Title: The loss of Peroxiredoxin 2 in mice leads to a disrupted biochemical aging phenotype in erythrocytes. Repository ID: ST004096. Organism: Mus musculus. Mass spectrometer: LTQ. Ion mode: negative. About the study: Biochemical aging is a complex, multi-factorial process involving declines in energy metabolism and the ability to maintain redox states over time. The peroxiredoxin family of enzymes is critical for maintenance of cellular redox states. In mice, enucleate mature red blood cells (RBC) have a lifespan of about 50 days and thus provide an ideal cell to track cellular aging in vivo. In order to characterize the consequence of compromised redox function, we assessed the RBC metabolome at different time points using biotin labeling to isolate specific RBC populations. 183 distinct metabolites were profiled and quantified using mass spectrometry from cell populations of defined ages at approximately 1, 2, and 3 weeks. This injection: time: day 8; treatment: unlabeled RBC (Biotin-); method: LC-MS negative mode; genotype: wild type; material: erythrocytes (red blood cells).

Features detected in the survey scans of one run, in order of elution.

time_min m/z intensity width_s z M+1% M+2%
4.08 493.8 1.2e3 4 - - -
4.08 426.4 1.2e3 2 - - -
4.08 520.8 1.1e3 3 - - -
4.09 272.9 2.0e3 5 - - -
4.09 467.6 1.7e3 3 - - -
4.09 395.8 1.7e3 1 - - -
4.09 566.5 1.6e3 3 - - -
4.09 655.1 1.3e3 5 - - -
4.09 304.3 1.1e3 6 - - -
4.10 305.2 1.6e3 7 - - -
4.10 268.1 1.5e3 5 - - -
4.10 300.9 1.5e3 3 - - -
4.10 362.3 1.3e3 5 - - -
4.10 627.1 1.3e3 4 - - -
4.10 731.5 1.2e3 3 - - -
4.10 301.7 1.1e4 4 1 20 -
4.10 313.1 9.7e3 2 - - -
4.10 314.3 3.7e3 3 - - -
4.10 327.2 1.6e3 4 - - -
4.10 492.5 1.2e3 3 - - -
4.11 532.7 1.6e3 7 - - -
4.11 252.3 1.4e3 7 - - -
4.11 332.5 1.1e3 2 - - -
4.12 587.9 8.0e3 2 1 34 -
4.12 686.3 3.2e3 3 1 52 -
4.12 387.0 1.6e3 2 - - -
4.12 791.3 1.5e3 2 - - -
4.12 294.2 1.3e3 7 - - -
4.12 769.7 1.2e3 1 - - -
4.12 585.8 1.1e3 5 - - -
4.12 626.2 3.4e3 3 - - -
4.12 339.0 1.4e3 2 - - -
4.12 813.6 1.2e3 2 - - -
4.12 635.6 1.2e3 4 - - -
4.13 648.2 1.9e3 4 1 50 -
4.13 492.4 1.3e3 5 - - -
4.13 466.5 1.2e3 5 - - -
4.13 607.2 1.1e3 4 - - -
4.14 343.8 1.5e3 3 - - -
4.14 309.1 1.2e3 5 - - -
4.14 536.8 1.1e3 5 - - -
4.14 378.5 1.1e3 5 - - -
4.15 242.4 2.8e3 6 - - -
4.15 325.0 2.3e3 3 - - -
4.15 512.1 1.6e3 3 - - -
4.15 373.3 1.5e3 7 - - -
4.15 299.3 1.5e3 7 - - -
4.15 527.9 1.2e3 3 - - -
4.15 379.1 1.2e3 4 - - -
4.15 576.0 1.1e3 4 - - -
4.16 312.5 4.0e3 16 - - -
4.16 434.6 1.3e3 3 - - -
4.16 489.9 1.2e3 2 - - -
4.16 510.7 1.1e3 2 - - -
4.16 329.2 1.9e3 4 - - -
4.16 428.0 1.4e3 3 - - -
4.16 441.2 1.2e3 5 - - -
4.17 162.1 5.9e3 4 - - -
4.17 314.3 3.7e3 3 - - -
4.17 439.9 1.9e3 6 - - -
4.17 395.8 1.6e3 4 - - -
4.17 270.1 1.3e3 5 - - -
4.17 595.2 1.2e3 3 - - -
4.17 476.0 1.2e3 7 - - -
4.17 628.3 1.2e3 11 - - -
4.17 451.9 1.2e3 2 - - -
4.18 334.6 5.7e3 19 - - -
4.18 417.9 2.6e3 4 - - -
4.18 264.3 1.7e3 17 - - -
4.18 238.2 1.6e3 2 - - -
4.18 459.5 1.5e3 3 - - -
4.18 374.4 1.4e3 3 - - -
4.18 416.8 1.4e3 7 - - -
4.18 365.7 1.2e3 4 - - -
4.19 313.1 7.0e3 3 - - -
4.19 484.5 1.7e3 7 - - -
4.19 540.7 1.6e3 3 - - -
4.19 470.7 1.1e3 5 - - -
4.19 264.8 1.9e3 4 - - -
4.19 478.8 1.5e3 4 - - -
4.19 539.9 1.3e3 2 - - -
4.19 462.8 1.3e3 5 - - -
4.20 502.4 3.5e3 4 - - -
4.20 456.3 1.5e3 6 - - -
4.21 350.6 1.6e3 13 - - -
4.21 489.9 1.3e3 4 - - -
4.21 490.9 1.2e3 2 - - -
4.21 507.2 1.2e3 5 - - -
4.21 448.5 1.2e3 4 - - -
4.21 408.8 1.2e3 4 - - -
4.22 120.3 3.1e3 18 - - -
4.22 250.2 2.5e3 8 - - -
4.22 327.1 2.0e3 8 - - -
4.22 272.7 1.9e3 5 - - -
4.22 396.6 1.8e3 6 - - -
4.22 449.6 1.4e3 5 - - -
4.22 484.1 1.3e3 5 - - -
4.22 549.6 1.3e3 5 - - -
4.22 673.2 1.1e3 7 1 70 -
4.22 387.7 1.8e3 4 1 36 -
4.22 447.0 1.3e3 5 - - -
4.22 354.0 1.3e3 3 - - -
4.22 324.6 1.2e3 3 - - -
4.22 454.9 1.2e3 5 - - -
4.22 419.6 1.2e3 2 - - -
4.23 266.5 1.6e3 9 - - -
4.23 339.4 1.5e3 3 - - -
4.23 298.3 1.4e3 5 - - -
4.23 362.9 1.3e3 4 - - -
4.23 563.7 1.3e3 3 1 48 -
4.23 512.8 1.2e3 3 - - -
4.24 338.3 2.3e3 4 - - -
4.24 300.9 1.7e3 3 - - -
4.24 508.7 1.3e3 3 1 48 -
4.24 515.9 1.2e3 3 - - -
4.24 386.4 1.1e3 2 - - -
4.24 491.9 1.1e3 7 - - -
4.25 502.1 4.6e3 5 1 31 -
4.25 401.2 2.0e3 4 - - -
4.25 343.0 1.9e3 6 - - -
4.25 545.7 1.4e3 4 - - -
4.25 576.7 1.4e3 5 - - -
4.25 482.7 1.2e3 5 - - -
4.25 546.4 1.1e3 10 - - -
4.25 536.0 1.1e3 3 - - -
4.25 524.3 2.1e3 14 - - -
4.25 370.7 1.6e3 10 - - -
4.25 423.5 1.5e3 4 - - -
4.25 274.3 1.4e3 3 - - -
4.25 673.7 1.1e3 5 - - -
4.26 409.4 1.6e3 4 - - -
4.26 476.4 1.4e3 10 - - -
4.26 420.5 1.3e3 4 - - -
4.26 474.5 1.2e3 5 - - -
4.27 356.6 3.5e3 15 - - -
4.27 400.8 2.2e3 8 - - -
4.27 432.0 1.4e3 3 - - -
4.27 272.3 1.3e3 10 - - -
4.27 326.0 1.3e3 6 - - -
4.27 533.5 1.1e3 3 - - -
4.28 258.6 1.3e3 3 - - -
4.28 613.5 1.2e3 3 - - -
4.28 443.3 1.2e3 2 - - -
4.28 414.7 1.2e3 10 - - -
4.28 468.7 1.1e3 4 1 48 -
4.28 533.1 1.1e3 3 - - -
4.28 253.2 9.5e3 3 - - -
4.28 388.6 1.5e3 2 - - -
4.28 499.8 1.4e3 5 - - -
4.28 424.3 1.4e3 8 - - -
4.28 345.3 1.3e3 6 - - -
4.29 197.1 4.4e3 3 - - -
4.29 264.8 1.5e3 3 - - -
4.29 436.7 1.5e3 4 - - -
4.30 440.5 4.2e3 13 - - -
4.30 373.5 1.4e3 11 - - -
4.30 323.1 1.3e3 3 - - -
4.30 421.8 1.1e3 5 - - -
4.31 316.8 3.2e3 4 - - -
4.31 242.3 2.8e3 5 - - -
4.31 426.0 1.6e3 4 - - -
4.31 376.6 1.6e3 9 - - -
4.31 342.5 1.4e3 5 - - -
4.31 461.8 1.2e3 4 - - -
4.31 686.2 1.1e3 5 - - -
4.31 440.1 2.9e3 4 - - -
4.31 396.4 2.0e3 5 - - -
4.31 265.1 1.7e3 11 - - -
4.31 367.6 1.4e3 4 - - -
4.31 415.5 1.4e3 5 - - -
4.31 555.3 1.3e3 3 1 57 -
4.31 427.3 1.2e3 7 - - -
4.31 473.9 1.2e3 4 - - -
4.31 291.1 1.1e3 5 - - -
4.32 636.0 4.2e3 2 1 42 -
4.32 237.1 2.1e3 8 - - -
4.32 246.0 1.6e3 13 - - -
4.32 301.0 1.5e3 5 - - -
4.32 488.1 1.4e3 3 - - -
4.32 430.1 1.3e3 5 - - -
4.32 500.7 1.3e3 7 - - -
4.33 127.1 4.9e3 4 - - -
4.33 418.4 3.9e3 15 - - -
4.33 585.7 1.3e3 8 - - -
4.33 467.9 1.3e3 6 - - -
4.34 456.3 1.5e3 5 - - -
4.34 608.0 1.4e3 3 1 54 -
4.34 413.6 1.4e3 2 - - -
4.34 479.7 1.3e3 5 - - -
4.34 419.1 1.2e3 3 - - -
4.34 526.6 1.2e3 2 - - -
4.34 394.7 1.2e3 4 - - -
4.34 432.7 1.1e3 10 - - -
4.34 682.1 1.1e3 5 1 53 -
4.34 435.7 1.1e3 5 - - -
4.34 416.2 5.9e3 3 1 41 -
4.34 372.2 1.6e3 5 - - -
4.34 373.2 1.4e3 9 - - -
4.34 356.1 1.4e3 5 - - -
4.34 462.6 1.3e3 5 - - -
4.34 332.5 1.2e3 3 - - -
4.35 326.7 2.6e3 4 - - -
4.35 338.5 1.7e3 8 - - -
4.35 314.3 1.4e3 6 - - -
4.36 261.2 3.5e3 3 - - -
4.36 328.7 1.8e3 6 - - -
4.36 308.5 1.6e3 9 - - -
4.36 392.3 1.6e3 1 - - -
4.36 498.5 1.6e3 12 - - -
4.36 642.4 1.3e3 5 - - -
4.37 944.5 1.2e4 2 1 19 -
4.37 178.4 2.6e3 7 - - -
4.37 270.3 2.0e3 4 - - -
4.37 329.5 1.7e3 6 - - -
4.37 378.7 1.4e3 12 - - -
4.37 363.2 1.3e3 3 - - -
4.37 643.0 1.2e3 7 - - -
4.38 548.2 3.6e3 3 1 33 -
4.38 619.0 2.7e3 2 - - -
4.38 313.3 2.4e3 4 - - -
4.38 308.9 2.3e3 8 - - -
4.38 371.0 1.6e3 2 - - -
4.38 550.4 1.2e3 2 - - -
4.38 315.8 1.2e3 6 - - -
4.38 588.2 1.1e3 4 - - -
4.38 639.5 3.2e3 3 1 39 -
4.38 330.6 2.5e3 8 - - -
4.38 248.1 2.2e3 2 - - -
4.38 399.3 1.8e3 2 - - -
4.38 332.9 1.2e3 4 - - -
4.39 534.2 9.9e3 2 1 35 10
4.39 618.4 2.9e3 4 - - -
4.39 701.0 1.4e3 3 1 50 -
4.39 555.9 1.4e3 3 - - -
4.40 641.2 1.8e3 6 - - -
4.40 327.7 1.3e3 3 - - -
4.41 144.3 4.2e3 6 - - -
4.41 259.1 2.4e3 2 - - -
4.41 316.6 2.2e3 17 - - -
4.41 520.6 1.2e3 6 - - -
4.41 413.9 1.1e3 3 - - -
4.41 311.2 2.6e3 13 - - -
4.41 285.3 2.0e3 2 - - -
4.41 244.2 1.9e3 14 - - -
4.41 392.7 1.3e3 3 - - -
4.41 307.1 1.3e3 4 - - -
4.41 539.9 1.2e3 4 - - -
4.41 384.3 1.1e3 3 - - -
4.42 374.8 4.3e3 3 - - -
4.42 370.7 1.8e3 3 - - -
4.42 348.4 1.5e3 2 - - -
4.42 391.1 1.4e3 4 - - -
4.42 480.6 1.3e3 3 - - -
4.42 341.3 1.3e3 2 - - -
4.42 533.4 1.1e3 4 1 39 -
4.42 546.6 1.1e3 5 - - -
4.43 418.5 3.7e3 2 - - -
4.43 415.8 1.9e3 2 - - -
4.43 462.5 1.6e3 2 - - -
4.43 586.1 1.6e3 5 - - -
4.43 458.6 1.3e3 2 - - -
4.43 442.6 1.1e3 6 - - -
4.44 206.2 5.4e3 3 - - -
4.44 502.3 2.2e3 2 - - -
4.44 364.2 2.0e3 7 - - -
4.44 204.2 1.7e3 6 - - -
4.44 673.3 1.3e3 2 1 48 -
4.44 437.0 1.3e3 2 - - -
4.44 537.1 2.2e3 4 - - -
4.45 515.6 4.1e3 2 1 29 -
4.45 431.2 2.1e3 2 - - -
4.45 620.9 1.7e3 5 - - -
4.45 446.0 1.5e3 4 - - -
4.46 431.8 5.7e3 3 1 41 -
4.46 361.3 5.6e3 2 - - -
4.46 228.3 4.7e3 4 - - -
4.46 332.0 3.7e3 2 - - -
4.46 537.6 3.0e3 3 - - -
4.46 257.2 2.6e3 3 - - -
4.46 621.3 1.6e3 3 - - -
4.46 634.4 1.5e3 3 - - -
4.46 302.2 1.2e3 3 - - -
4.47 622.2 1.6e3 5 - - -
4.47 453.9 1.2e3 2 - - -
4.47 239.1 4.5e3 2 1 25 -
4.47 472.1 1.9e3 2 1 44 -
4.47 262.3 1.8e3 5 - - -
4.48 272.4 1.8e3 4 - - -
4.48 490.8 1.4e3 4 - - -
4.48 548.1 1.3e3 7 - - -
4.48 523.6 1.2e3 2 - - -
4.48 474.7 1.1e3 8 - - -
4.49 418.4 3.9e3 6 1 29 -
4.49 417.1 2.0e3 2 - - -
4.49 385.9 1.3e3 3 - - -
4.50 106.1 1.0e4 3 - - -
4.50 328.3 2.2e3 7 - - -
4.50 528.2 2.0e3 6 - - -
4.50 502.3 2.0e3 7 - - -
4.50 424.7 1.2e3 3 - - -
4.50 433.9 1.1e3 5 - - -
4.50 508.4 1.1e3 6 - - -
4.50 372.7 1.8e3 3 - - -
4.50 338.5 1.8e3 8 - - -
4.50 408.7 1.4e3 3 - - -
4.51 333.9 3.7e3 5 - - -
4.51 586.3 1.8e3 2 - - -
4.51 378.4 1.7e3 5 - - -
4.51 564.7 1.6e3 4 - - -
4.51 336.9 1.4e3 3 - - -
4.51 379.1 1.3e3 4 - - -
4.51 452.9 1.2e3 5 - - -
4.51 410.7 1.2e3 10 - - -
4.51 404.4 1.1e3 4 - - -
4.52 242.9 4.6e3 34 - - -
4.52 350.6 1.6e3 8 - - -
4.52 370.8 1.6e3 7 - - -
4.52 546.3 1.4e3 5 - - -
4.52 315.1 1.4e3 3 - - -
4.52 428.8 1.2e3 3 - - -
4.52 560.1 1.2e3 4 - - -
4.53 462.4 1.6e3 5 - - -
4.53 415.6 1.3e3 4 - - -
4.53 367.4 1.3e3 9 - - -
4.53 482.2 1.2e3 5 - - -
4.53 236.1 1.2e3 5 - - -
4.53 473.9 1.1e3 5 - - -
4.53 398.6 1.4e3 5 - - -
4.53 455.8 1.4e3 9 - - -
4.53 314.3 1.3e3 6 - - -
4.53 402.8 1.1e3 3 - - -
4.53 646.3 1.1e3 4 - - -
4.53 531.5 1.1e3 4 - - -
4.54 439.9 2.3e3 2 - - -
4.54 456.7 2.1e3 2 - - -
4.54 343.2 1.7e3 3 - - -
4.54 348.3 1.5e3 5 - - -
4.54 522.8 1.4e3 3 - - -
4.54 538.2 1.3e3 4 - - -
4.54 344.0 1.3e3 5 - - -
4.54 443.7 1.2e3 3 - - -
4.55 457.2 6.7e3 3 - - -
4.55 524.2 2.3e3 6 1 45 -
4.55 429.6 1.8e3 4 - - -
4.55 579.0 1.5e3 7 - - -
4.55 615.2 1.3e3 4 - - -
4.55 426.8 1.3e3 6 - - -
4.55 321.4 1.3e3 4 - - -
4.55 481.4 1.2e3 4 - - -
4.56 546.2 2.6e3 4 1 44 -
4.56 524.5 2.4e3 5 1 45 -
4.56 268.1 1.6e3 5 - - -
4.56 564.3 1.6e3 5 - - -
4.56 541.9 1.6e3 7 - - -
4.56 340.5 1.5e3 10 - - -
4.56 428.1 1.1e3 4 - - -
4.56 581.2 1.1e3 5 - - -
4.57 341.3 2.6e3 2 - - -
4.57 330.1 2.2e3 5 - - -
4.57 342.2 1.3e3 5 - - -
4.57 459.4 1.3e3 5 - - -
4.57 389.0 1.2e3 4 - - -
4.57 451.4 1.2e3 5 - - -
4.57 386.9 1.1e3 8 - - -
4.57 391.7 1.2e3 2 - - -
4.57 629.5 1.2e3 5 - - -
4.57 375.5 1.2e3 9 - - -
4.57 597.1 1.1e3 4 - - -
4.58 174.3 8.7e3 2 - - -
4.58 578.0 3.7e3 8 1 45 -
4.58 418.0 2.9e3 7 - - -
4.58 396.1 2.7e3 4 - - -
4.58 407.7 2.1e3 2 - - -
4.58 387.7 1.7e3 8 - - -
4.58 372.8 1.5e3 9 - - -
4.58 356.0 1.4e3 4 - - -
4.59 491.2 1.5e3 3 - - -
4.59 413.4 1.4e3 9 - - -
4.59 496.2 1.1e3 3 - - -
4.60 458.3 2.9e3 3 - - -
4.60 302.6 1.3e3 5 - - -
4.60 452.5 1.2e3 4 - - -
4.60 323.3 1.2e3 5 - - -
4.60 239.1 3.5e3 3 - - -
4.60 484.6 1.9e3 9 - - -
4.60 328.1 1.4e3 6 - - -
4.60 287.1 1.3e3 4 - - -
4.60 500.2 1.1e3 7 - - -
4.61 211.1 1.5e4 3 - - -
4.61 327.1 3.0e3 4 - - -
4.61 416.9 2.2e3 7 - - -
4.61 370.5 2.1e3 6 - - -
4.61 387.4 1.6e3 9 - - -
4.61 388.4 1.6e3 2 - - -
4.61 310.7 1.5e3 5 - - -
4.61 378.6 1.5e3 3 - - -
4.61 471.8 1.5e3 5 - - -
4.61 365.1 1.4e3 3 - - -
4.61 673.8 1.1e3 4 - - -
4.61 608.1 1.1e3 4 - - -
